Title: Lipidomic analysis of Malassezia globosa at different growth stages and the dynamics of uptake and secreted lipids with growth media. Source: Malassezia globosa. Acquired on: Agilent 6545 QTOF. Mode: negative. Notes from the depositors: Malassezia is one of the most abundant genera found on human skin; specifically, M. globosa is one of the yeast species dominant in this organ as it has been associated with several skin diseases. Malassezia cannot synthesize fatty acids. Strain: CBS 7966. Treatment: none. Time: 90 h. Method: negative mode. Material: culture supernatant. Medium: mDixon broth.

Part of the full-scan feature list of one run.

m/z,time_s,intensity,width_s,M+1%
429.268,1596,1.4e3,16,-
304.051,1596,1.0e3,9,-
129.020,1596,9.6e2,11,-
1647.986,1596,1.3e3,5,-
588.897,1596,1.1e3,3,-
458.315,1597,9.4e2,7,-
154.973,1597,1.3e3,4,-
1175.779,1597,1.0e3,29,-
134.865,1598,2.2e3,2,-
132.014,1598,1.4e3,3,-
272.984,1600,1.3e3,2,-
730.621,1601,1.5e3,37,-
381.233,1601,9.8e2,7,-
444.353,1602,9.6e2,3,-
725.643,1602,1.4e3,10,-
472.385,1603,1.1e3,4,-
762.603,1603,1.2e3,10,-
567.380,1604,9.6e2,10,-
488.367,1604,9.5e2,4,-
446.320,1604,1.8e3,14,-
114.005,1604,1.2e3,5,-
461.312,1605,1.3e3,5,-
444.321,1605,1.2e3,19,-
128.001,1605,1.3e3,2,-
520.909,1605,1.2e3,10,-
113.003,1606,1.1e3,2,-
415.307,1606,2.4e3,3,34
443.351,1607,2.4e3,21,-
452.922,1607,1.4e3,2,-
169.834,1607,9.8e2,4,-
129.976,1608,1.0e3,4,-
147.009,1608,1.2e3,2,-
311.169,1609,2.6e3,4,-
187.003,1609,1.7e3,4,-
172.830,1609,1.0e3,3,-
136.862,1609,1.1e3,2,-
415.315,1610,2.3e3,18,-
461.328,1610,1.6e3,6,49
500.365,1610,1.6e3,4,-
501.362,1610,2.3e3,6,-
418.325,1610,1.3e3,6,-
657.395,1610,1.3e3,8,-
116.920,1610,1.2e3,6,-
471.333,1610,1.2e3,20,-
957.970,1610,1.0e3,5,-
339.201,1611,2.4e3,19,-
413.309,1611,1.2e3,10,-
460.333,1611,1.1e3,3,-
487.363,1611,1.9e3,8,-
1176.781,1611,9.4e2,24,-
399.312,1612,1.2e3,7,-
415.312,1612,2.3e3,4,-
381.232,1612,1.2e3,15,-
472.317,1613,2.3e3,12,-
757.628,1613,1.1e3,9,-
447.314,1614,2.5e3,16,41
559.323,1614,9.4e2,4,-
474.315,1615,2.0e3,20,-
134.894,1615,2.1e3,8,-
414.311,1615,1.1e3,13,-
593.131,1615,9.7e2,10,-
142.925,1615,1.7e3,1,-
102.005,1615,1.0e3,4,-
559.313,1615,1.0e3,7,-
156.894,1616,1.0e3,7,-
769.622,1616,1.7e3,13,-
175.874,1616,1.0e3,3,-
573.309,1616,1.0e3,9,-
337.206,1617,1.6e3,10,-
139.007,1617,1.5e3,7,-
157.015,1617,1.4e3,2,-
501.307,1617,1.7e3,10,-
754.629,1617,1.2e3,3,-
533.320,1617,9.5e2,6,-
415.322,1618,1.8e3,3,-
335.013,1618,1.1e3,19,-
770.623,1618,1.0e3,4,-
500.311,1618,9.5e2,10,-
218.928,1618,1.9e3,21,-
824.632,1618,1.2e3,12,-
133.923,1618,1.0e3,3,-
415.310,1619,2.3e3,4,-
825.630,1619,1.6e3,12,69
265.149,1619,1.1e3,6,-
414.327,1619,9.7e2,7,-
559.317,1619,1.2e3,2,-
118.899,1619,1.1e3,7,-
203.016,1619,1.0e3,2,-
557.370,1620,1.6e3,15,-
416.324,1620,2.1e3,20,-
415.316,1621,1.5e3,2,-
443.320,1621,1.2e3,10,-
191.016,1621,1.4e3,28,-
529.322,1621,1.1e3,16,-
518.321,1622,1.1e3,10,-
143.901,1622,2.5e3,28,-
118.997,1622,1.3e3,3,-
561.328,1622,1.1e3,10,-
558.371,1623,1.1e3,3,-
415.322,1623,2.0e3,5,-
158.975,1623,1.3e3,8,-
517.321,1624,2.0e3,18,-
163.003,1624,1.0e3,15,-
430.306,1624,1.1e3,15,-
556.373,1624,1.1e3,11,-
560.330,1624,9.4e2,21,-
142.925,1625,1.5e3,17,-
478.321,1625,9.6e2,10,-
503.321,1625,1.6e3,16,-
532.320,1625,1.6e3,22,-
146.068,1625,1.1e3,2,-
530.321,1625,2.2e3,21,-
533.320,1625,1.3e3,12,-
113.003,1626,1.5e3,13,-
428.307,1626,1.4e3,6,-
173.009,1626,1.0e3,10,-
118.924,1626,1.0e3,9,-
112.007,1627,1.2e3,4,-
186.956,1627,1.4e3,2,-
246.065,1627,1.0e3,4,-
490.319,1627,2.1e3,8,-
513.328,1627,1.7e3,20,-
559.328,1627,1.4e3,13,-
147.064,1627,1.0e3,3,-
247.061,1628,1.1e3,21,-
504.321,1628,2.0e3,8,-
490.322,1628,1.8e3,7,-
532.330,1629,1.1e3,5,-
435.311,1629,1.0e3,4,-
475.308,1629,1.4e3,8,-
491.321,1630,1.4e3,10,-
505.319,1630,2.1e3,13,33
128.002,1630,9.5e2,14,-
558.331,1631,1.5e3,11,-
502.322,1631,1.2e3,18,-
176.003,1632,1.4e3,3,-
248.961,1632,1.1e3,5,-
156.014,1632,1.0e3,12,-
218.032,1633,1.0e3,2,-
246.064,1633,9.5e2,3,-
249.020,1633,1.5e3,6,-
116.921,1633,1.4e3,9,-
190.019,1634,1.1e3,17,-
147.009,1635,1.9e3,18,-
146.012,1635,1.5e3,3,-
220.027,1635,1.4e3,8,-
116.934,1635,1.1e3,6,-
232.013,1636,1.7e3,7,-
156.012,1636,1.1e3,2,-
102.005,1636,1.1e3,5,-
151.000,1638,1.8e3,8,-
174.007,1639,2.5e3,16,-
114.936,1640,1.8e3,17,-
107.013,1640,1.5e3,4,-
195.007,1640,9.7e2,8,-
157.015,1641,2.2e3,27,-
194.011,1641,1.4e3,1,-
201.022,1641,1.2e3,6,-
128.999,1641,1.0e3,9,-
223.028,1641,1.6e3,4,-
248.024,1642,1.5e3,9,-
206.014,1642,1.5e3,10,-
187.004,1643,1.7e3,17,-
263.036,1643,1.0e3,2,-
339.327,1644,1.3e3,3,-
192.015,1644,1.3e3,11,-
236.022,1644,9.8e2,5,-
174.025,1644,1.2e3,10,-
151.020,1645,9.7e2,2,-
220.027,1646,2.5e3,2,-
219.030,1646,1.8e3,18,-
247.026,1646,1.0e3,3,-
148.008,1646,2.5e3,3,-
233.009,1646,2.1e3,17,-
248.024,1646,1.6e3,10,-
186.007,1646,1.5e3,6,-
150.004,1647,1.1e3,13,-
222.024,1648,1.6e3,7,-
160.008,1649,2.1e3,19,-
255.234,1649,9.7e2,5,-
129.021,1650,1.4e3,2,-
246.027,1650,1.0e3,4,-
207.010,1651,1.9e3,8,-
116.933,1651,1.1e3,7,-
119.025,1651,9.9e2,11,-
214.832,1651,1.1e3,2,-
193.012,1651,1.6e3,24,-
134.895,1652,1.2e3,7,-
249.021,1652,1.7e3,18,-
284.268,1653,1.2e3,4,-
218.032,1654,1.1e3,7,-
175.022,1655,2.1e3,25,-
233.009,1657,1.7e3,3,-
237.020,1657,1.1e3,5,-
174.025,1658,9.9e2,5,-
179.013,1659,2.3e3,41,-
223.021,1661,1.6e3,16,-
221.025,1663,2.4e3,20,-
182.989,1664,1.9e3,1,-
223.029,1666,1.1e3,7,-
189.837,1667,1.0e3,2,-
222.023,1667,1.7e3,6,-
218.032,1668,9.9e2,4,-
107.013,1669,1.3e3,2,-
109.041,1670,1.0e3,4,-
248.024,1672,9.6e2,6,-
109.041,1677,1.3e3,2,-
127.897,1678,1.1e3,5,-
255.233,1681,1.0e3,4,-
119.025,1681,1.1e3,5,-
134.876,1681,1.1e3,5,-
132.879,1681,1.1e3,42,-
221.800,1682,1.9e3,38,-
223.020,1684,1.8e3,3,-
175.024,1684,1.1e3,4,-
225.796,1685,2.1e3,13,-
146.909,1686,1.1e3,3,-
197.024,1688,1.0e3,7,-
109.008,1689,1.5e3,2,-
104.001,1692,1.1e3,5,-
180.923,1694,1.2e3,3,-
181.010,1694,1.3e3,9,-
284.269,1696,1.0e3,3,-
166.908,1697,9.7e2,5,-
116.025,1699,1.1e3,4,-
130.018,1700,1.7e3,5,-
134.877,1701,9.7e2,5,-
178.016,1702,2.2e3,15,-
153.016,1702,2.3e3,18,-
207.011,1703,1.3e3,4,-
138.860,1703,1.3e3,5,-
983.992,1704,1.0e3,3,-
154.015,1705,1.7e3,32,-
146.908,1705,1.2e3,3,-
180.013,1706,1.5e3,2,-
225.015,1706,1.2e3,3,-
1036.994,1707,1.0e3,3,-
199.019,1707,9.9e2,11,-
182.988,1708,2.0e3,6,-
155.011,1709,2.3e3,5,-
152.019,1709,2.1e3,2,-
232.763,1710,1.2e3,12,-
134.878,1710,9.8e2,11,-
174.828,1711,1.1e3,12,-
132.020,1711,1.0e3,2,-
111.004,1712,1.6e3,4,-
107.012,1714,1.0e3,4,-
171.832,1714,1.9e3,5,-
110.007,1715,9.8e2,7,-
157.006,1715,1.0e3,8,-
109.041,1715,1.5e3,3,-
223.020,1716,1.4e3,14,-
224.019,1717,9.9e2,4,-
107.025,1717,1.1e3,3,-
161.004,1718,1.5e3,2,-
116.026,1721,1.4e3,2,-
223.029,1721,1.1e3,1,-
151.021,1721,1.0e3,17,-
174.956,1721,1.1e3,4,-
175.022,1722,1.0e3,2,-
109.009,1722,1.6e3,2,-
130.017,1723,1.4e3,12,-
132.879,1724,9.4e2,10,-
119.025,1726,1.1e3,5,-
134.878,1726,9.7e2,12,-
111.005,1728,1.3e3,3,-
219.031,1729,9.3e2,4,-
152.019,1729,1.8e3,3,-
138.860,1730,1.1e3,2,-
174.829,1731,1.1e3,4,-
132.880,1731,1.1e3,4,-
176.020,1732,1.7e3,5,-
107.013,1733,9.8e2,2,-
311.298,1734,9.9e2,1,-
180.013,1735,9.6e2,5,-
168.836,1736,2.1e3,2,-
134.877,1736,9.5e2,5,-
109.008,1737,1.6e3,3,-
1057.864,1737,9.7e2,6,-
311.296,1739,9.4e2,5,-
206.012,1739,1.0e3,2,-
172.830,1741,2.5e3,21,-
134.877,1741,9.4e2,11,-
232.763,1743,9.4e2,8,-
155.011,1743,2.0e3,4,-
205.013,1746,1.5e3,3,-
141.020,1746,9.8e2,8,-
207.010,1747,9.7e2,6,-
157.871,1747,1.2e3,4,-
160.008,1748,1.1e3,4,-
132.879,1751,1.1e3,20,-
107.025,1752,1.5e3,5,-
203.017,1753,9.4e2,3,-
339.328,1753,9.7e2,5,-
104.997,1755,1.8e3,3,-
174.828,1758,1.5e3,7,-
255.233,1758,1.3e3,1,-
132.021,1759,9.7e2,4,-
134.877,1760,1.0e3,12,-
146.962,1761,1.3e3,5,-
109.041,1762,1.6e3,2,-
220.027,1762,1.3e3,7,-
264.967,1762,1.0e3,3,-
146.964,1765,1.6e3,1,-
151.022,1765,1.2e3,4,-
114.936,1766,1.3e3,2,-
109.008,1767,1.2e3,3,-
155.874,1768,1.4e3,7,-
130.017,1769,1.5e3,3,-
175.023,1770,1.0e3,2,-
1057.865,1771,1.1e3,3,-
134.877,1771,1.0e3,6,-
181.011,1772,1.1e3,3,-
234.762,1772,9.6e2,9,-
107.025,1772,1.6e3,4,-
174.828,1773,1.2e3,2,-
203.018,1774,1.1e3,2,-
284.269,1775,1.5e3,2,-
180.924,1775,1.3e3,2,-
223.022,1775,1.2e3,6,-
255.233,1776,1.1e3,6,-
239.060,1776,1.0e3,5,-
207.009,1778,1.2e3,2,-
161.004,1778,1.3e3,7,-
174.956,1779,1.8e3,6,-
181.011,1779,1.1e3,5,-
176.020,1781,1.4e3,3,-
182.921,1782,9.7e2,6,-
163.909,1785,1.1e3,2,-
116.025,1785,1.3e3,4,-
155.011,1785,9.7e2,3,-
104.001,1785,9.8e2,3,-
157.015,1787,1.3e3,2,-
175.023,1787,1.1e3,7,-
202.019,1789,9.9e2,14,-
220.027,1790,1.6e3,2,-
104.997,1792,1.4e3,4,-
116.026,1793,1.1e3,2,-
160.007,1793,1.1e3,2,-
149.005,1794,9.5e2,3,-
205.015,1795,1.0e3,3,-
177.017,1795,1.8e3,3,-
219.030,1796,1.4e3,2,-
182.988,1797,1.7e3,5,-
203.017,1797,1.1e3,8,-
983.992,1798,1.1e3,14,-
152.019,1800,1.1e3,5,-
181.010,1801,9.5e2,3,-
146.963,1802,1.0e3,2,-
223.021,1805,1.1e3,8,-
105.017,1806,1.1e3,9,-
138.860,1807,1.1e3,4,-
121.041,1807,9.7e2,2,-
146.962,1809,1.3e3,4,-
114.936,1811,1.2e3,6,-
221.024,1813,1.3e3,2,-
161.004,1814,1.3e3,4,-
223.020,1814,9.9e2,10,-
284.269,1815,1.1e3,3,-
132.879,1816,9.4e2,10,-
107.013,1816,1.0e3,5,-
152.019,1817,1.2e3,2,-
153.016,1820,1.4e3,2,-
182.989,1822,1.1e3,3,-
138.860,1823,1.0e3,4,-
127.897,1823,1.0e3,5,-
339.328,1825,9.4e2,3,-
155.874,1827,1.6e3,4,-
174.828,1827,1.3e3,1,-
160.008,1828,1.2e3,4,-
119.025,1829,1.2e3,4,-
207.009,1830,1.2e3,3,-
109.041,1831,1.8e3,2,-
175.022,1838,1.0e3,2,-
202.020,1838,1.6e3,1,-
157.872,1838,1.1e3,14,-
223.019,1839,9.4e2,5,-
203.016,1840,1.0e3,5,-
134.877,1841,1.1e3,11,-
130.017,1841,2.1e3,5,-
293.179,1843,9.4e2,2,-
176.020,1845,1.3e3,3,-
248.024,1846,9.8e2,5,-
203.017,1846,1.4e3,2,-
119.025,1850,1.3e3,3,-
134.877,1853,1.0e3,6,-
148.009,1853,9.5e2,3,-
222.023,1854,1.0e3,10,-
205.014,1858,1.9e3,13,-
